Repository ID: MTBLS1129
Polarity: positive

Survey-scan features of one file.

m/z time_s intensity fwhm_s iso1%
101.949 421 1.1e4 1 -
188.917 421 1.0e4 3 -
310.309 421 9.8e3 2 -
280.096 421 9.2e3 1 -
231.908 421 8.7e3 2 -
151.034 421 7.4e3 19 -
255.944 421 7.1e3 9 -
77.038 421 5.4e3 2 -
100.110 421 4.9e3 2 -
422.377 421 3.4e3 3 -
132.054 421 3.4e3 6 -
204.888 421 2.6e3 2 -
302.075 421 2.5e3 2 -
605.554 421 5.8e3 4 -
448.288 421 5.6e3 3 -
370.367 421 3.6e3 4 -
600.472 421 3.0e3 4 41
266.932 421 2.8e3 3 -
550.387 421 2.4e3 4 34
520.272 421 9.6e3 4 22
261.133 421 7.3e3 2 -
399.219 421 4.2e3 4 -
566.273 421 3.1e3 4 -
461.263 421 2.7e3 3 34
260.638 422 1.6e4 3 -
482.548 422 5.4e3 3 -
269.643 422 4.0e3 4 -
279.089 422 1.0e4 2 -
477.232 422 6.1e3 3 -
421.273 422 5.4e3 3 -
472.358 422 4.4e3 15 -
518.254 422 2.7e3 4 -
522.320 422 4.1e3 3 47
342.306 422 3.6e3 4 -
604.430 422 2.5e3 15 -
631.324 422 4.0e3 3 29
556.444 422 2.9e3 5 34
273.917 423 2.7e3 2 -
166.099 423 2.4e3 3 -
290.665 423 1.4e4 3 28
506.359 423 7.4e3 4 30
524.785 423 6.7e3 3 -
562.325 423 5.5e3 3 41
487.278 423 5.5e3 3 -
543.345 423 4.7e3 3 66
626.303 423 3.3e3 2 -
560.410 423 3.0e3 5 -
283.175 423 2.6e3 4 -
294.184 423 2.5e3 3 -
238.940 423 2.5e3 4 -
323.637 423 6.6e3 4 19
592.347 423 4.3e3 4 38
709.488 423 3.4e3 20 -
332.631 423 3.4e3 3 39
315.649 423 3.1e3 4 48
303.191 423 2.7e3 3 45
735.419 424 5.7e3 4 40
784.581 424 4.1e3 10 -
512.412 424 3.5e3 4 44
443.255 424 2.8e3 4 -
383.200 424 2.9e3 4 -
218.151 425 3.2e3 5 -
359.239 425 3.0e3 47 -
752.514 425 3.0e3 23 -
91.008 425 2.8e3 69 -
560.417 425 2.7e3 6 -
357.141 425 2.7e3 3 -
468.387 425 2.8e3 5 -
138.979 426 2.5e3 34 -
724.537 426 4.0e3 4 -
156.039 426 3.9e3 19 -
429.323 426 3.6e3 4 -
626.389 426 2.4e3 2 -
317.208 426 2.8e3 9 -
297.241 427 4.9e3 6 -
385.292 427 3.6e3 4 -
628.542 427 2.6e3 6 -
341.266 427 4.9e3 3 21
441.297 427 1.3e4 3 26
538.348 427 3.7e3 3 -
442.306 427 3.2e3 4 -
238.940 427 2.8e3 2 -
508.334 428 4.1e3 3 -
437.191 428 4.3e3 19 -
752.520 428 2.9e3 3 -
279.092 428 1.1e4 16 -
311.255 428 3.4e3 4 -
582.369 428 3.1e3 21 -
225.911 428 1.1e4 62 -
273.917 428 2.8e3 8 -
239.962 428 2.7e3 2 -
427.305 429 4.2e3 9 -
294.669 429 3.9e3 3 41
572.366 429 3.8e3 3 34
166.104 429 3.6e3 9 -
201.974 429 3.6e3 97 -
475.280 429 3.1e3 9 -
706.527 429 4.7e3 3 -
752.510 429 3.4e3 2 -
450.309 430 6.4e3 4 26
